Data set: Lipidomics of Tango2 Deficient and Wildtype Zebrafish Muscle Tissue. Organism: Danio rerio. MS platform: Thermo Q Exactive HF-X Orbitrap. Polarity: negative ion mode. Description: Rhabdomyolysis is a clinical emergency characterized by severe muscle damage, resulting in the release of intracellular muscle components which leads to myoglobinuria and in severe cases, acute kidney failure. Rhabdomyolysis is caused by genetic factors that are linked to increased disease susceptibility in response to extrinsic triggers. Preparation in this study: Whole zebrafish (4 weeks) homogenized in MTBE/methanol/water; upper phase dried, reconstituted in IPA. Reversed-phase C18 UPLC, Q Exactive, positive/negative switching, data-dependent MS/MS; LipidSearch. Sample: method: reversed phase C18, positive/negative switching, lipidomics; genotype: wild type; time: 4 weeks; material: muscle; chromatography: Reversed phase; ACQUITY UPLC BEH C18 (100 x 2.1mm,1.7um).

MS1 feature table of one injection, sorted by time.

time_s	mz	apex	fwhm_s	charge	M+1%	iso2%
466	810.567	3.0e5	14	-	-	-
466	418.072	2.2e5	15	-	-	-
466	381.338	1.6e5	14	-	-	-
468	844.574	5.9e5	18	1	57	-
468	846.083	2.9e5	74	-	-	-
468	341.306	2.6e5	8	-	-	-
469	836.502	6.3e5	8	1	57	48
469	817.547	4.6e5	11	-	-	-
469	539.788	2.9e5	7	-	-	-
469	387.025	2.4e5	68	-	-	-
471	863.529	1.3e6	26	1	37	-
471	842.558	9.7e5	12	-	-	-
471	266.987	3.9e5	40	-	-	-
471	929.521	3.5e5	10	-	-	-
471	867.085	2.8e5	6	-	-	-
471	215.868	2.8e5	24	-	-	-
471	737.584	2.4e5	20	-	-	-
472	509.459	5.5e5	8	-	-	-
472	794.075	2.6e5	29	-	-	-
473	770.501	4.5e5	18	-	-	-
473	264.991	2.7e5	60	-	-	-
473	710.478	2.5e5	10	-	-	-
473	298.994	2.3e5	15	-	-	-
473	423.007	2.0e5	8	-	-	-
473	228.989	1.9e5	62	-	-	-
473	457.010	1.8e5	7	-	-	-
473	429.017	1.7e5	14	-	-	-
475	863.628	2.7e5	14	-	-	-
475	874.502	2.5e5	9	-	-	-
475	346.994	1.8e5	16	-	-	-
475	329.004	1.7e5	12	-	-	-
476	614.448	5.0e5	12	-	-	-
476	1075.079	3.3e5	46	-	-	-
476	301.692	2.9e5	11	-	-	-
476	1566.970	2.9e5	55	-	-	-
476	763.455	2.8e5	8	-	-	-
476	297.015	1.8e5	15	-	-	-
477	812.502	1.4e6	9	1	45	46
477	863.539	9.4e5	11	-	-	-
477	839.522	9.4e5	11	1	49	-
477	890.521	9.3e5	12	1	48	-
477	593.517	4.3e5	32	-	-	-
477	615.451	3.2e5	8	-	-	-
477	413.005	1.7e5	8	-	-	-
479	855.506	8.0e5	11	1	54	-
479	1600.066	7.0e5	5	1	91	67
479	1674.082	3.6e5	5	1	128	-
479	218.926	2.8e5	14	-	-	-
479	247.000	2.5e5	59	-	-	-
479	308.998	2.0e5	19	-	-	-
479	317.003	1.6e5	26	-	-	-
479	418.996	1.6e5	25	-	-	-
480	886.518	6.7e5	10	1	56	-
480	964.535	4.7e5	10	-	-	-
480	1009.467	4.4e5	7	-	-	-
480	913.539	4.2e5	8	-	-	-
480	206.973	3.3e5	107	-	-	-
480	434.026	2.5e5	42	-	-	-
480	284.996	1.9e5	15	-	-	-
481	367.035	2.3e5	10	-	-	-
481	920.166	2.3e5	16	-	-	-
481	701.587	2.1e5	11	-	-	-
483	519.026	2.2e5	15	-	-	-
483	415.018	2.0e5	48	-	-	-
484	816.544	9.8e5	11	1	55	-
484	843.561	4.6e5	27	-	-	-
484	826.468	2.9e5	10	-	-	-
484	254.987	2.4e5	48	-	-	-
484	867.085	2.2e5	12	-	-	-
484	344.997	2.1e5	38	-	-	-
486	746.502	2.8e5	7	-	-	-
486	832.571	2.4e5	11	-	-	-
486	266.152	2.2e5	29	-	-	-
486	297.869	2.2e5	11	-	-	-
486	319.000	1.7e5	12	-	-	-
487	876.545	4.9e5	10	1	58	-
487	474.287	2.6e5	35	-	-	-
487	861.058	2.4e5	8	-	-	-
487	539.032	2.1e5	14	-	-	-
487	423.385	2.0e5	30	-	-	-
488	566.444	1.2e6	10	1	46	-
488	727.286	5.8e5	8	-	-	-
488	729.285	5.6e5	7	1	50	-
488	216.989	3.0e5	15	-	-	-
488	493.373	2.7e5	12	-	-	-
488	300.991	1.8e5	14	-	-	-
490	218.918	1.1e6	24	-	-	-
490	767.489	3.1e5	8	-	-	-
490	861.602	2.7e5	11	-	-	-
490	440.997	2.7e5	62	-	-	-
490	1651.082	2.7e5	5	-	-	-
490	509.459	2.6e5	11	-	-	-
490	228.969	2.4e5	8	-	-	-
490	501.016	2.2e5	20	-	-	-
490	441.253	2.1e5	18	-	-	-
490	492.992	1.8e5	11	-	-	-
491	889.536	9.1e5	12	-	-	-
491	864.522	7.7e5	7	1	42	-
491	834.532	5.3e5	31	-	-	-
491	930.507	3.2e5	7	-	-	-
491	924.514	2.7e5	7	-	-	-
491	540.037	2.4e5	16	-	-	-
491	539.788	2.3e5	23	-	-	-
491	223.839	2.0e5	15	-	-	-
492	940.535	8.3e5	12	1	76	-
492	1636.043	5.6e5	5	1	120	67
492	1701.097	4.2e5	7	1	97	-
492	1059.480	3.4e5	11	1	60	-
492	995.429	3.0e5	7	-	-	-
492	232.932	2.2e5	10	-	-	-
494	411.006	3.1e5	70	-	-	-
494	323.013	2.7e5	56	-	-	-
494	801.549	2.2e5	8	-	-	-
494	319.000	1.5e5	7	-	-	-
495	905.522	1.4e6	16	1	51	-
495	789.528	1.2e6	9	1	36	-
495	736.493	1.1e6	9	1	44	-
495	876.483	8.9e5	8	1	46	-
495	446.377	8.3e5	9	1	32	-
495	860.509	5.2e5	8	-	-	-
495	866.454	4.1e5	7	-	-	-
495	852.545	3.7e5	9	-	-	-
495	762.602	3.5e5	30	1	53	-
495	835.537	3.2e5	24	-	-	-
495	796.086	2.2e5	24	-	-	-
495	324.991	2.1e5	26	-	-	-
495	277.009	1.8e5	9	-	-	-
496	828.579	1.1e6	11	1	45	-
496	616.463	8.2e5	9	1	31	-
496	780.522	3.4e5	7	-	-	-
496	770.502	3.4e5	5	-	-	-
496	846.589	3.1e5	9	-	-	-
496	537.490	2.1e5	8	-	-	-
496	271.000	1.7e5	8	-	-	-
498	362.238	3.8e5	9	-	-	-
498	461.003	3.0e5	43	-	-	-
498	315.007	1.7e5	18	-	-	-
499	574.452	8.1e5	8	-	-	-
499	856.511	4.8e5	12	-	-	-
499	1039.658	4.3e5	9	-	-	-
499	890.558	3.9e5	8	-	-	-
500	792.473	4.2e5	15	-	-	-
500	581.517	4.2e5	40	-	-	-
500	370.993	3.5e5	169	-	-	-
500	746.516	3.3e5	7	-	-	-
500	807.542	2.5e5	11	-	-	-
500	401.005	1.5e5	5	-	-	-
502	218.915	1.2e6	11	-	-	-
502	938.594	8.6e5	8	-	-	-
502	223.028	6.2e5	141	-	-	-
502	1109.500	4.8e5	8	-	-	-
502	560.042	3.5e5	19	-	-	-
502	471.025	2.6e5	66	-	-	-
502	680.030	2.5e5	31	-	-	-
503	990.551	1.4e6	8	1	56	-
503	1800.127	7.2e5	5	1	78	68
503	900.483	6.2e5	22	-	-	-
503	974.579	5.7e5	8	-	-	-
503	724.495	5.1e5	11	1	56	-
503	974.527	2.9e5	5	-	-	-
503	980.524	2.9e5	7	-	-	-
503	415.018	2.4e5	15	-	-	-
503	381.015	1.6e5	7	-	-	-
505	939.554	1.1e6	9	1	73	-
505	365.003	2.5e5	19	-	-	-
505	361.010	2.4e5	11	-	-	-
506	618.479	1.2e6	8	1	40	-
506	1662.062	5.3e5	7	1	130	-
506	811.537	5.2e5	22	-	-	-
506	830.557	4.2e5	23	-	-	-
506	296.997	3.0e5	18	-	-	-
506	332.997	2.4e5	15	-	-	-
506	521.495	2.1e5	7	-	-	-
507	852.484	9.2e5	11	1	61	-
507	931.538	5.5e5	8	-	-	-
509	902.559	1.5e6	8	1	52	-
509	842.535	5.7e5	8	-	-	-
509	842.453	3.8e5	5	-	-	-
509	668.321	2.7e5	5	-	-	-
509	332.113	2.4e5	9	-	-	-
509	228.990	2.0e5	8	-	-	-
510	760.495	9.4e5	9	1	61	-
510	861.552	4.6e5	8	-	-	-
510	609.034	3.9e5	123	-	-	-
510	493.464	3.5e5	28	-	-	-
511	814.541	1.1e6	9	1	51	-
511	865.542	1.1e6	14	-	-	-
511	916.537	7.2e5	9	1	71	-
511	1652.098	5.4e5	8	1	93	49
511	1602.079	4.8e5	16	-	-	-
511	708.464	3.7e5	8	-	-	-
511	794.076	2.6e5	18	-	-	-
513	568.460	5.6e5	9	-	-	-
513	579.537	4.7e5	24	-	-	-
513	866.559	4.1e5	19	-	-	-
513	742.485	2.9e5	7	-	-	-
513	337.206	2.6e5	12	-	-	-
514	734.478	1.3e6	9	1	54	-
514	218.918	1.2e6	18	-	-	-
514	1588.044	8.7e5	12	1	105	-
514	563.506	7.4e5	31	-	-	-
514	431.013	3.2e5	26	-	-	-
515	577.522	1.3e6	9	1	52	-
515	919.489	1.2e6	8	1	52	-
515	979.437	9.3e5	8	1	70	-
515	934.438	9.1e5	8	-	-	-
515	970.487	8.3e5	7	-	-	-
515	327.233	6.6e5	12	-	-	-
515	791.469	6.4e5	28	-	-	-
515	1676.038	6.3e5	5	1	114	-
515	565.521	5.6e5	24	-	-	-
515	1089.432	5.5e5	5	1	63	-
515	863.600	4.5e5	12	-	-	-
515	621.548	4.1e5	15	-	-	-
515	984.445	3.6e5	5	-	-	-
515	949.499	3.6e5	7	-	-	-
515	861.603	2.9e5	16	-	-	-
517	1692.008	1.4e6	5	1	86	62
517	892.470	1.3e6	10	1	65	46
517	982.442	7.9e5	10	-	-	-
517	863.513	7.8e5	12	-	-	-
517	876.497	6.5e5	8	1	60	-
517	301.674	6.3e5	22	-	-	-
517	1612.045	6.0e5	5	1	140	-
517	725.644	6.0e5	12	-	-	-
517	918.475	5.0e5	5	-	-	-
517	812.582	5.0e5	9	-	-	-
517	1765.956	4.2e5	104	-	-	-
517	1659.053	3.8e5	8	-	-	-
517	948.492	3.7e5	5	-	-	-
517	736.587	3.6e5	8	-	-	-
517	323.013	2.5e5	19	-	-	-
518	745.612	9.9e5	14	-	-	-
518	1664.072	4.4e5	20	-	-	-
519	806.538	9.2e5	12	-	-	-
519	849.625	7.6e5	8	-	-	-
519	1688.077	5.9e5	8	1	140	98
519	1365.980	4.4e5	138	-	-	-
519	746.516	4.3e5	8	-	-	-
519	715.614	3.9e5	30	-	-	-
519	564.510	3.8e5	23	-	-	-
519	501.016	3.6e5	23	-	-	-
519	701.587	2.8e5	30	-	-	-
521	1604.092	1.2e6	8	1	107	63
521	892.532	1.1e6	7	1	57	-
521	264.991	2.8e5	16	-	-	-
521	226.971	2.7e5	13	-	-	-
521	379.000	2.5e5	17	-	-	-
521	440.997	2.4e5	12	-	-	-
521	254.987	2.2e5	16	-	-	-
521	242.987	2.1e5	13	-	-	-
522	814.516	1.5e6	7	1	42	54
522	841.537	1.2e6	12	1	50	-
522	1629.098	9.2e5	8	-	-	-
522	1011.479	4.1e5	9	-	-	-
522	595.532	3.3e5	33	-	-	-
522	279.233	2.6e5	15	-	-	-
523	831.506	1.0e6	12	1	57	-
523	1590.057	8.4e5	9	1	124	-
523	1540.042	7.0e5	9	1	134	-
523	861.550	5.4e5	13	-	-	-
523	1564.046	3.4e5	15	-	-	-
525	844.575	1.5e6	9	1	75	-
525	916.575	1.3e6	9	1	74	-
525	710.479	8.9e5	9	1	44	-
525	862.633	7.3e5	15	-	-	-
525	856.554	6.2e5	8	-	-	-
525	247.000	2.6e5	9	-	-	-
525	778.505	2.3e5	5	-	-	-
525	337.010	1.8e5	7	-	-	-
526	863.553	7.2e5	12	-	-	-
526	219.846	5.4e5	9	-	-	-
526	221.843	5.0e5	5	-	-	-
526	423.008	2.4e5	7	-	-	-
526	471.025	2.4e5	12	-	-	-
526	332.997	2.2e5	8	-	-	-
527	837.553	1.2e6	5	-	-	-
527	521.495	1.1e6	11	1	51	-
527	860.547	9.5e5	12	-	-	-
527	828.482	7.1e5	8	-	-	-
527	255.823	4.5e5	8	-	-	-
527	902.584	4.0e5	7	-	-	-
527	257.819	3.2e5	7	-	-	-
529	813.073	2.2e5	8	-	-	-
530	722.503	1.2e6	7	-	-	-
530	526.449	3.9e5	5	-	-	-
530	204.989	2.5e5	13	-	-	-
531	743.491	8.9e5	11	-	-	-
531	662.479	8.5e5	7	1	35	-
531	1061.500	6.3e5	9	-	-	-
531	591.538	4.3e5	15	-	-	-
531	927.581	3.7e5	9	-	-	-
531	387.025	3.3e5	29	-	-	-
531	405.016	3.0e5	20	-	-	-
533	891.554	1.4e6	9	1	53	-
533	768.500	8.7e5	8	-	-	-
533	681.046	5.2e5	32	-	-	-
533	1565.052	5.1e5	7	-	-	-
533	988.544	4.9e5	7	-	-	-
533	451.019	3.8e5	27	-	-	-
533	926.528	3.5e5	9	-	-	-
533	461.003	3.3e5	37	-	-	-
533	397.227	2.5e5	13	-	-	-
534	769.504	1.5e6	9	1	49	-
534	942.551	1.3e6	9	1	58	-
534	734.478	1.3e6	8	1	52	-
534	1628.094	1.3e6	8	1	107	63
534	1666.096	1.1e6	7	1	86	51
534	1640.076	8.7e5	8	1	124	80
534	1654.114	7.5e5	11	1	95	-
534	1696.100	6.1e5	5	-	-	-
534	1680.125	5.5e5	9	1	145	-
534	635.565	5.2e5	17	-	-	-
534	327.233	4.6e5	7	-	-	-
534	906.532	4.5e5	24	-	-	-
534	1552.061	3.9e5	8	1	107	-
534	823.076	3.5e5	28	-	-	-
534	715.613	3.4e5	27	-	-	-
534	479.448	2.0e5	12	-	-	-
535	688.494	9.8e5	13	1	31	-
535	1578.077	6.2e5	11	1	114	-
535	1568.071	6.2e5	7	-	-	-
535	369.338	4.9e5	9	-	-	-
535	588.469	4.0e5	8	-	-	-
535	880.569	3.9e5	5	-	-	-
535	609.034	3.7e5	29	-	-	-
535	737.584	2.6e5	25	-	-	-
535	578.526	2.5e5	9	-	-	-
537	844.577	1.2e6	7	-	-	-
537	854.557	1.1e6	9	1	48	-
537	551.506	1.0e6	9	1	41	-
537	658.474	8.5e5	9	-	-	-
537	1616.081	8.5e5	9	1	111	84
537	904.517	5.6e5	7	1	55	-
537	501.016	3.3e5	21	-	-	-
537	1541.057	3.0e5	7	-	-	-
537	266.152	2.3e5	19	-	-	-
538	782.538	5.6e5	16	-	-	-
538	726.645	3.3e5	16	-	-	-
538	784.551	3.2e5	13	-	-	-
539	828.523	6.8e5	8	-	-	-
539	535.794	3.7e5	24	-	-	-
541	865.584	1.6e6	5	-	-	-
541	804.557	1.4e6	9	1	69	-
541	722.479	8.7e5	7	1	52	-
541	474.287	2.6e5	12	-	-	-
541	471.025	2.4e5	8	-	-	-
542	204.989	2.2e5	5	-	-	-
543	219.845	3.7e5	8	-	-	-
543	419.034	2.0e5	7	-	-	-
545	866.570	6.8e5	5	-	-	-
545	747.614	4.8e5	15	-	-	-
545	806.537	4.7e5	8	-	-	-
545	863.612	3.9e5	11	-	-	-
545	1175.783	3.8e5	7	-	-	-
545	257.819	3.2e5	7	-	-	-
545	762.601	3.0e5	28	-	-	-
546	880.572	1.5e6	8	1	53	-
546	793.506	7.8e5	8	1	68	-
546	804.520	6.5e5	8	1	82	-
546	216.989	3.2e5	39	-	-	-
546	361.009	2.5e5	13	-	-	-
547	973.444	6.7e5	11	-	-	-
547	826.517	6.5e5	7	1	52	-
547	844.469	5.6e5	7	-	-	-
547	933.554	5.3e5	5	1	55	-
547	828.579	5.0e5	27	-	-	-
547	904.532	4.3e5	7	-	-	-
547	1554.068	3.6e5	16	1	131	-
549	820.553	1.4e6	17	1	62	-
549	1578.058	1.3e6	7	1	98	-
549	1575.031	8.7e5	5	-	-	-
549	607.569	7.2e5	17	-	-	-
549	1516.044	5.8e5	5	1	96	-
549	871.488	5.6e5	7	-	-	-
549	327.233	5.5e5	8	-	-	-
549	853.537	4.4e5	7	-	-	-
549	460.155	4.0e5	35	-	-	-
549	481.010	3.5e5	17	-	-	-
549	432.124	3.2e5	116	-	-	-
550	1593.082	1.4e6	16	-	-	-
550	1542.060	1.1e6	7	1	85	-
550	698.478	4.9e5	7	-	-	-
550	248.996	2.7e5	7	-	-	-
550	279.233	2.6e5	7	-	-	-
550	322.994	2.4e5	11	-	-	-
551	868.573	1.2e6	8	-	-	-
551	1566.063	1.1e6	9	1	105	-
551	1669.123	5.3e5	11	-	-	-
551	845.521	4.4e5	11	-	-	-
551	846.526	3.8e5	11	-	-	-
551	431.012	3.6e5	32	-	-	-
553	721.484	5.2e5	8	-	-	-
554	816.520	1.3e6	9	1	46	-
554	1698.121	7.4e5	5	1	96	-
554	1011.483	5.8e5	7	-	-	-
554	1645.111	4.1e5	16	-	-	-
554	1589.109	3.8e5	7	-	-	-
555	1616.085	1.4e6	8	1	87	86
555	1592.080	1.2e6	15	-	-	-
